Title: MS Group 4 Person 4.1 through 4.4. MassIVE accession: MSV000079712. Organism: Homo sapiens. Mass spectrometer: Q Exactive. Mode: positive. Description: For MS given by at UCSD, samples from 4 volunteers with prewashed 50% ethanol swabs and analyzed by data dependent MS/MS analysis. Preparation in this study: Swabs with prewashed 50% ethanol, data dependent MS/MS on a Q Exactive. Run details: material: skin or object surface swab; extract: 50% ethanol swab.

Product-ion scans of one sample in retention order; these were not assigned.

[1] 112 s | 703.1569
158.996	77
177.007	62
185.015	48
219.021	112
237.028	91
279.020	119
301.059	74
303.020	58
313.059	75
403.092	97
405.053	54
412.049	83
427.079	66
517.125	67
571.115	81
589.128	70
613.126	74
703.157	999

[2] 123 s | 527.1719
87.045	19
89.061	44
133.088	20
137.061	19
210.137	21
220.074	74
221.082	55
267.088	20
267.159	21
283.154	25
329.091	74
383.139	47
393.218	73
465.175	106
466.182	23
467.162	60
509.267	52
527.173	999

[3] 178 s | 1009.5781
151.040	5
1009.575	999

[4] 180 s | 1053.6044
1053.601	999

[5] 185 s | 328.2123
81.070	653
93.071	662
95.050	579
95.086	819
99.044	890
105.070	486
107.086	903
109.065	503
114.093	701
123.082	707
125.096	999
127.112	805
135.080	479
143.107	498
155.109	733
183.102	767
275.205	505
328.212	540

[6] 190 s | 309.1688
81.070	109
93.070	117
95.086	116
99.044	203
101.060	187
107.086	173
109.065	145
109.101	120
121.101	122
123.081	170
125.096	225
127.112	121
135.082	109
149.096	107
156.011	113
156.077	138
275.205	104
309.167	999

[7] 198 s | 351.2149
93.070	18
95.086	14
99.044	54
107.086	20
109.065	27
123.081	21
125.096	22
133.101	15
135.080	18
149.098	16
153.091	54
167.107	14
175.112	14
183.102	15
193.122	28
211.132	45
333.203	31
351.214	999

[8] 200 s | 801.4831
81.035	14
83.050	6
95.050	7
97.066	6
121.067	7
133.088	16
167.071	5
343.130	21
801.481	999

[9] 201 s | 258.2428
81.071	12
83.051	21
86.062	28
93.071	9
95.087	15
101.061	129
109.103	10
125.098	9
141.093	27
146.120	9
155.109	8
158.193	109
159.196	15
201.167	10
212.168	43
212.204	13
240.163	9
258.242	999

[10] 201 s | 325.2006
81.070	511
93.070	573
95.086	658
97.066	469
99.044	999
107.086	574
109.065	537
111.081	424
119.086	499
123.081	869
125.096	542
127.112	485
133.101	459
135.080	548
149.096	410
153.093	456
307.196	468
325.204	642

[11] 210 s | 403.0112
185.051	71
275.098	999
276.102	258
403.010	360

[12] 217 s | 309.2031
93.070	496
95.086	466
99.044	833
105.070	464
107.049	792
107.086	533
109.065	463
119.086	411
123.081	626
125.096	477
133.065	739
137.060	999
147.080	414
161.059	567
162.067	867
211.075	609
235.075	660
291.200	800

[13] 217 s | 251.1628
81.070	74
85.065	119
93.070	200
95.086	90
99.045	76
105.070	80
107.086	103
109.065	88
111.081	98
123.081	133
125.096	87
133.101	175
147.117	71
151.112	146
169.122	199
175.112	107
233.153	145
251.162	999

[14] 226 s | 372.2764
81.071	757
93.070	766
95.051	540
95.086	797
99.044	999
107.086	943
109.065	457
109.102	496
111.082	489
119.086	473
123.081	573
125.098	817
133.103	481
155.109	535
167.109	563
227.168	556
291.195	474
309.206	924

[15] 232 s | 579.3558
81.071	36
89.060	61
95.051	36
107.087	45
109.065	42
123.082	34
125.096	62
133.088	36
167.070	45
184.073	43
191.072	37
379.215	41
437.253	40
463.269	79
465.288	45
521.308	53
561.351	56
579.353	999

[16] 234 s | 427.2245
81.070	501
83.051	411
89.060	726
93.070	541
95.050	416
95.086	505
97.065	403
97.102	401
99.044	742
107.086	756
109.066	621
123.081	508
125.096	999
133.086	652
135.082	402
155.107	402
165.091	406
223.132	562

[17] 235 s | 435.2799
89.060	57
93.071	38
95.086	42
99.044	47
109.065	45
119.086	39
121.065	40
121.103	36
123.081	43
125.096	53
149.060	43
167.070	54
177.054	39
181.050	44
209.080	70
293.136	37
377.230	58
435.278	999

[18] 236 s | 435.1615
89.060	54
93.071	48
95.051	38
95.087	37
99.045	44
107.087	49
123.081	39
125.098	61
133.088	37
149.061	50
153.093	39
167.070	50
177.055	57
181.049	67
208.076	39
209.080	79
377.231	42
435.163	999

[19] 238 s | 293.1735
81.070	298
91.055	339
93.070	377
95.086	368
99.044	405
99.082	285
105.034	247
105.070	361
107.086	385
119.086	257
123.080	283
133.101	276
149.096	293
159.119	272
233.133	434
275.168	251
275.205	311
293.177	999

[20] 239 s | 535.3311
89.060	68
95.086	39
99.044	39
107.086	56
109.065	37
123.081	52
125.096	65
133.086	37
137.059	41
143.106	36
227.127	48
309.166	83
335.187	55
387.201	43
419.242	61
477.287	43
517.320	57
535.329	999

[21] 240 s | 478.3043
83.050	738
89.060	856
91.056	572
93.071	689
95.050	611
99.046	709
101.060	588
107.087	687
109.065	671
109.102	539
121.103	535
123.081	675
125.096	999
127.077	463
133.086	476
133.101	462
135.081	540
163.112	562

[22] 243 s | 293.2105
81.070	696
93.071	795
95.086	932
99.044	701
99.081	811
105.071	518
107.086	999
109.065	561
109.101	688
119.086	578
121.101	605
123.081	851
133.103	597
147.117	654
149.096	949
151.112	736
275.205	626
277.220	575

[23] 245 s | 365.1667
95.086	13
99.044	18
141.089	19
146.982	313
155.143	57
164.992	61
203.044	32
221.055	22
247.070	161
248.074	18
265.081	314
266.084	37
321.144	41
365.169	999

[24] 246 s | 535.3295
89.060	45
99.044	46
107.086	60
109.065	43
121.101	40
125.096	94
137.060	51
149.096	40
173.081	95
184.073	53
189.113	41
335.182	67
373.184	45
393.225	45
419.243	53
477.285	57
517.318	57
535.328	999

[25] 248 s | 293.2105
81.070	539
93.071	591
95.050	660
95.086	535
99.081	442
105.070	373
107.086	630
109.101	475
119.087	361
121.101	426
123.082	449
125.096	345
133.101	398
147.119	377
149.096	405
151.112	999
275.205	559
277.220	451

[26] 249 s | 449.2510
81.070	651
89.060	737
93.070	550
95.050	495
95.087	638
99.044	759
107.086	631
109.065	543
109.101	612
123.081	543
125.096	794
189.114	558
193.120	825
227.131	894
245.142	560
337.138	999
351.221	491
415.235	586

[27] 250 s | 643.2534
146.982	136
247.070	102
265.081	160
365.169	999
366.173	185

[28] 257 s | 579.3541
81.070	75
89.061	82
93.071	63
95.051	63
95.086	80
99.044	68
107.086	89
109.067	73
109.101	65
123.081	67
125.096	138
153.093	69
184.076	65
363.214	83
437.252	102
463.267	153
521.316	61
579.354	999

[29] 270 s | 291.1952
79.056	630
81.070	845
93.070	999
95.086	814
107.086	880
109.065	544
119.086	554
121.101	982
123.080	540
133.101	699
135.081	612
135.117	591
137.096	618
147.119	554
149.098	611
195.014	581
273.184	841
275.205	798

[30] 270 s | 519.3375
81.070	76
89.060	84
93.070	53
95.086	100
97.065	46
99.044	61
107.086	89
109.065	46
109.101	60
121.065	48
121.101	63
125.096	85
133.086	46
133.101	47
135.080	46
461.292	62
501.324	45
519.335	999
